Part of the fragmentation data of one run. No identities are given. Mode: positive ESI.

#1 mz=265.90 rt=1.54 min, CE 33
mass = { 132.28,141.94,162.05,174.96,176.06,188.00,189.87,194.09,200.96,204.19,215.19,219.05,220.09,221.12,222.13,229.14,232.25,234.06,247.24,248.18,249.09,250.02,251.12,251.94,257.87 };
int = { 22,21,23,28,691,33,402,25,25,29,33,78,104,66,31,33,34,1000,195,57,186,51,352,85,26 };

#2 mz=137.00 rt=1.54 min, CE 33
mass = { 88.91,89.88,90.95 };
int = { 338,1000,22 };

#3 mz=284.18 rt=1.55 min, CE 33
mass = { 151.99 };
int = { 1000 };

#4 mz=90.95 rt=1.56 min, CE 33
mass = { 61.95,90.86 };
int = { 73,1000 };

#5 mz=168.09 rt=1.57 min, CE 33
mass = { 151.01 };
int = { 1000 };

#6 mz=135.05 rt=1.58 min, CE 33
mass = { 89.04,134.99 };
int = { 1000,76 };

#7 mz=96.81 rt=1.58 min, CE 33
mass = { 68.86,96.87 };
int = { 10,1000 };

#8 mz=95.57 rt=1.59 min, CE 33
mass = { 66.94,95.89 };
int = { 7,1000 };

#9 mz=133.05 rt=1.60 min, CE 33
mass = { 72.81,85.97,86.92,88.07,88.89,100.91,103.83,104.83,113.92,114.93,132.99 };
int = { 532,777,235,21,73,1000,42,48,116,69,307 };

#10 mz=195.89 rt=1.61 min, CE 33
mass = { 163.10,163.86,177.01,177.91,179.06,181.76 };
int = { 169,1000,67,48,34,46 };

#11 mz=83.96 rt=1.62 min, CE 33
mass = { 83.02,84.00 };
int = { 39,1000 };

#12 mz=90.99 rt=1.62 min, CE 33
mass = { 61.81,90.96 };
int = { 30,1000 };

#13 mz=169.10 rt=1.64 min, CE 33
mass = { 122.92,141.11,151.19,152.02 };
int = { 221,22,88,1000 };

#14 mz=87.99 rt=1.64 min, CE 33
mass = { 70.98,87.87 };
int = { 10,1000 };

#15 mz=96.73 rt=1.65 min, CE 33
mass = { 95.93,96.92 };
int = { 532,1000 };

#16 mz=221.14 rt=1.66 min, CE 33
mass = { 175.09,203.05 };
int = { 198,1000 };

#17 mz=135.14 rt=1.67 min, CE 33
mass = { 88.98,134.91 };
int = { 1000,113 };

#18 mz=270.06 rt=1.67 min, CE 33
mass = { 251.41,252.98 };
int = { 21,1000 };

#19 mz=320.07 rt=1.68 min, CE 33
mass = { 108.96,140.86,180.15,267.16,302.34,303.08 };
int = { 102,1000,29,112,29,110 };

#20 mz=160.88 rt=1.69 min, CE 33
mass = { 86.90,88.03,105.94,106.93,128.94,129.91,131.91,133.00,141.99,143.16,143.99,146.02,161.08 };
int = { 34,79,74,264,34,33,84,35,31,86,1000,34,98 };

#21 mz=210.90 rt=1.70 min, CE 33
mass = { 88.03,163.84,166.13,175.02,177.93,179.01,192.90,193.79,195.93 };
int = { 57,24,29,73,479,35,1000,70,22 };

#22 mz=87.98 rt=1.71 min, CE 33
mass = { 70.97,88.03 };
int = { 10,1000 };

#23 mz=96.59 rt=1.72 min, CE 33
mass = { 67.95,96.96 };
int = { 5,1000 };

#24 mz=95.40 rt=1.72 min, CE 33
mass = { 62.96,67.91,75.11 };
int = { 873,1000,292 };

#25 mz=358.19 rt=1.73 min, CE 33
mass = { 144.96,162.91,208.87,217.15,226.23,258.31,259.10,277.02,295.01,304.43,305.04,340.83 };
int = { 35,106,304,23,25,21,210,62,1000,24,48,159 };

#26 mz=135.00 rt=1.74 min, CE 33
mass = { 88.01,88.90,102.03,106.96,116.96,135.16 };
int = { 22,1000,24,32,50,230 };

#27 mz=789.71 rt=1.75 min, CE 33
mass = { 267.20,285.25,286.26,391.57,447.49,465.52,609.40,627.50,628.54,706.49,707.59,720.55,732.59,733.68,746.51,747.57,758.59,759.57,771.56 };
int = { 35,158,24,43,61,37,35,313,91,1000,305,24,850,359,240,119,59,33,113 };

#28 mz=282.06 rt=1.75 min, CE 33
mass = { 84.77,102.95,135.86,151.01,162.76,193.04,206.12,206.99,211.02,228.51,229.12,246.73,263.60,264.27,265.02 };
int = { 1000,94,504,31,41,25,59,46,23,61,566,216,138,726,318 };

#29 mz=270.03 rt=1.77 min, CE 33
mass = { 253.01 };
int = { 1000 };

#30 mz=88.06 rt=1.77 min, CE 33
mass = { 71.04,88.08 };
int = { 5,1000 };

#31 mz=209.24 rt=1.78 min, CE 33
mass = { 134.05,163.03,191.30,191.96,192.97 };
int = { 32,37,66,1000,76 };

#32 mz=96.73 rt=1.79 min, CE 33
mass = { 68.94,96.94 };
int = { 8,1000 };

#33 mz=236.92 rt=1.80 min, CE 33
mass = { 87.88,106.00,132.61,159.03,162.45,163.14,176.16,176.96,184.35,190.06,191.06,192.10,193.11,200.15,201.16,203.97,205.08,205.95,207.20,208.15,209.11,218.02,219.03,220.13,226.97,228.61 };
int = { 63,223,24,153,31,140,33,30,20,56,67,29,74,38,41,52,54,23,41,37,32,241,336,1000,24,22 };

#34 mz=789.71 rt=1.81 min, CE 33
mass = { 391.36,447.44,627.55,628.70,706.52,707.46,720.67,732.54,733.54,746.60,747.65,758.60,771.72,772.64 };
int = { 42,53,235,66,943,364,25,1000,366,179,102,86,70,27 };

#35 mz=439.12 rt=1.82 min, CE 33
mass = { 174.05,220.00 };
int = { 108,1000 };

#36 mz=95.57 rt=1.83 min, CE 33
mass = { 94.92,95.80 };
int = { 1000,656 };

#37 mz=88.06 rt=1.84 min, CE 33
mass = { 87.90 };
int = { 1000 };

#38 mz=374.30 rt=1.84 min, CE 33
mass = { 123.94,180.01,198.01,199.04 };
int = { 86,70,1000,72 };

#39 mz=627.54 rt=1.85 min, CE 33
mass = { 188.15,193.00,211.27,219.19,220.24,267.25,285.11,286.22,391.39,447.49,465.45,466.55,544.51,545.52,558.50,570.48,571.53,584.54,585.62,596.45,609.73,610.71 };
int = { 108,68,45,1000,100,42,93,38,47,48,99,36,705,227,21,786,188,176,42,30,48,21 };

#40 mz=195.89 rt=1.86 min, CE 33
mass = { 163.85,176.99,178.05,179.05,181.96 };
int = { 1000,37,36,20,31 };

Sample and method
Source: Nicotiana tabacum
Method: LC-MS positive ion mode, Thermo LTQ
Material: leaf
Strain: White Burley
Title: M-CMV infected Nicotiana tabacum
Accession: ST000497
